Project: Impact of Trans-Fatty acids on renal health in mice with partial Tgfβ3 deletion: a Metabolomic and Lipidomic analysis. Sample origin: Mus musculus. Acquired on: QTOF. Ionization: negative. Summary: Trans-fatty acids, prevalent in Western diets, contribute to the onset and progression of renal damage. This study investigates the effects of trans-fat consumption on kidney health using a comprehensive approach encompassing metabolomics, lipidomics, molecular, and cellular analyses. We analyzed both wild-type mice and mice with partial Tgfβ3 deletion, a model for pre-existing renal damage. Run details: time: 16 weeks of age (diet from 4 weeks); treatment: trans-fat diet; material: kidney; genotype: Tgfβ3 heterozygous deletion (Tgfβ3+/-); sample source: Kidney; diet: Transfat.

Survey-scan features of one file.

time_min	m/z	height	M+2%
23.00	645.962	4.1e3	-
23.01	394.976	3.4e3	-
23.03	630.960	3.6e4	-
23.03	156.997	8.3e3	-
23.06	694.956	3.5e4	-
23.06	681.960	4.4e3	-
23.10	744.953	3.5e4	-
23.11	328.983	3.4e3	-
23.20	278.987	3.7e3	-
23.21	745.955	5.9e3	-
23.23	168.989	4.9e3	-
23.23	228.990	3.4e3	-
23.25	680.957	2.9e4	-
25.05	101.941	1.4e4	-
25.25	249.978	3.7e3	-
25.31	88.970	4.1e3	-
25.51	180.973	5.0e3	-
25.61	731.956	3.9e3	-
25.63	145.932	1.2e4	-
26.01	378.918	5.2e3	-
26.45	125.873	7.9e3	-
26.85	127.870	5.8e3	-
26.85	180.973	5.0e3	-
26.86	995.938	3.7e3	-
26.90	304.914	7.6e3	-
26.93	91.912	5.8e3	-
27.18	738.947	3.2e3	-
27.93	888.936	4.1e3	-
28.08	788.943	3.7e3	-
28.31	180.974	5.2e3	-
28.31	838.940	3.9e3	-
28.70	180.974	5.4e3	-
29.00	132.868	3.4e3	-
29.36	164.928	3.5e3	-
29.98	383.982	5.9e3	-
30.15	288.936	4.7e3	-
30.26	221.947	1.0e4	-
30.46	373.953	3.5e3	-
31.03	352.855	3.4e3	-
31.41	134.865	4.0e3	-
